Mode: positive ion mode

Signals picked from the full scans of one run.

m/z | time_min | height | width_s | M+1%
186.969 | 12.21 | 3.4e1 | 3 | -
142.991 | 12.22 | 1.3e1 | 7 | -
112.959 | 12.23 | 1.1e1 | 9 | -
140.992 | 12.24 | 1.8e1 | 4 | -
143.960 | 12.30 | 2.7e1 | 3 | -
335.256 | 12.30 | 1.9e1 | 7 | -
165.990 | 12.30 | 1.4e1 | 4 | -
101.070 | 12.30 | 1.3e1 | 11 | -
137.962 | 12.30 | 1.0e1 | 7 | -
243.890 | 12.34 | 1.4e1 | 5 | -
142.987 | 12.35 | 1.7e1 | 6 | -
223.990 | 12.36 | 1.4e1 | 3 | -
141.959 | 12.37 | 3.8e1 | 13 | -
145.955 | 12.37 | 1.8e1 | 6 | -
335.261 | 12.41 | 3.2e1 | 7 | -
137.968 | 12.41 | 1.4e1 | 5 | -
112.517 | 12.42 | 2.7e1 | 18 | -
529.255 | 12.42 | 1.3e1 | 3 | -
101.073 | 12.43 | 1.4e1 | 10 | -
140.957 | 12.44 | 1.0e1 | 3 | -
184.988 | 12.46 | 4.3e1 | 14 | -
243.888 | 12.46 | 1.8e1 | 5 | -
158.966 | 12.47 | 4.4e1 | 4 | -
117.960 | 12.47 | 1.2e1 | 6 | -
140.997 | 12.48 | 2.9e1 | 24 | -
142.995 | 12.51 | 1.5e1 | 2 | -
101.011 | 12.51 | 1.0e1 | 4 | -
144.985 | 12.51 | 1.0e1 | 5 | -
143.961 | 12.52 | 3.6e1 | 16 | -
137.966 | 12.55 | 1.5e1 | 6 | -
112.516 | 12.57 | 1.8e1 | 4 | -
101.071 | 12.57 | 1.6e1 | 7 | -
165.985 | 12.57 | 1.5e1 | 3 | -
145.956 | 12.58 | 1.7e1 | 14 | -
149.023 | 12.59 | 4.9e1 | 8 | -
149.028 | 12.60 | 4.9e1 | 5 | -
243.887 | 12.60 | 2.2e1 | 14 | -
302.141 | 12.60 | 1.1e1 | 3 | -
117.963 | 12.61 | 1.4e1 | 11 | -
137.969 | 12.64 | 1.2e1 | 6 | -
128.955 | 12.65 | 2.0e1 | 13 | -
223.989 | 12.68 | 1.6e1 | 5 | -
113.015 | 12.68 | 3.0e1 | 29 | -
143.962 | 12.71 | 4.0e1 | 5 | -
140.995 | 12.71 | 3.0e1 | 6 | -
128.952 | 12.71 | 1.7e1 | 13 | -
186.972 | 12.73 | 3.5e1 | 4 | -
137.964 | 12.74 | 1.3e1 | 6 | -
154.967 | 12.75 | 1.5e1 | 8 | -
223.989 | 12.77 | 1.6e1 | 6 | -
101.072 | 12.77 | 1.5e1 | 10 | -
143.962 | 12.78 | 3.6e1 | 2 | -
158.964 | 12.79 | 3.8e1 | 15 | -
245.888 | 12.79 | 1.1e1 | 5 | -
115.966 | 12.81 | 3.3e1 | 56 | -
144.986 | 12.81 | 1.0e1 | 11 | -
145.958 | 12.83 | 2.0e1 | 5 | -
143.959 | 12.84 | 3.5e1 | 5 | -
223.993 | 12.84 | 2.0e1 | 6 | -
101.069 | 12.84 | 1.4e1 | 3 | -
223.986 | 12.86 | 1.5e1 | 6 | -
335.260 | 12.87 | 1.6e1 | 6 | -
110.019 | 12.88 | 2.8e1 | 18 | -
165.991 | 12.88 | 2.0e1 | 7 | -
186.974 | 12.89 | 3.3e1 | 5 | -
341.132 | 12.89 | 1.0e1 | 4 | -
301.143 | 12.90 | 1.0e1 | 7 | -
182.965 | 12.90 | 3.4e1 | 4 | -
113.016 | 12.91 | 3.2e1 | 9 | -
565.198 | 12.92 | 1.1e1 | 4 | -
138.978 | 12.92 | 9.5e0 | 5 | -
241.888 | 12.93 | 2.0e1 | 9 | -
142.989 | 12.94 | 1.9e1 | 4 | -
128.949 | 12.94 | 1.3e1 | 6 | -
140.959 | 12.94 | 1.2e1 | 7 | -
284.912 | 12.94 | 1.1e1 | 6 | -
101.506 | 12.94 | 1.0e1 | 8 | -
491.280 | 12.95 | 1.9e1 | 5 | -
141.961 | 12.95 | 3.4e1 | 4 | -
473.259 | 12.95 | 1.2e1 | 4 | -
114.014 | 12.95 | 1.0e1 | 12 | -
531.273 | 12.96 | 4.2e1 | 8 | 37
509.288 | 12.97 | 3.7e1 | 3 | -
510.298 | 12.97 | 1.8e1 | 8 | -
156.993 | 12.97 | 1.2e1 | 5 | -
154.975 | 13.00 | 1.9e1 | 7 | -
256.914 | 13.00 | 1.0e1 | 5 | -
313.914 | 13.01 | 1.4e1 | 4 | -
139.025 | 13.01 | 1.0e1 | 6 | -
243.887 | 13.01 | 3.0e1 | 18 | -
284.916 | 13.01 | 1.2e1 | 5 | -
142.993 | 13.02 | 1.9e1 | 5 | -
154.965 | 13.02 | 1.1e1 | 6 | -
138.981 | 13.02 | 1.1e1 | 3 | -
140.953 | 13.06 | 1.2e1 | 4 | -
117.962 | 13.06 | 1.1e1 | 5 | -
165.988 | 13.06 | 2.2e1 | 4 | -
113.013 | 13.08 | 2.9e1 | 15 | -
112.518 | 13.10 | 3.2e1 | 6 | -
241.886 | 13.11 | 2.3e1 | 6 | -
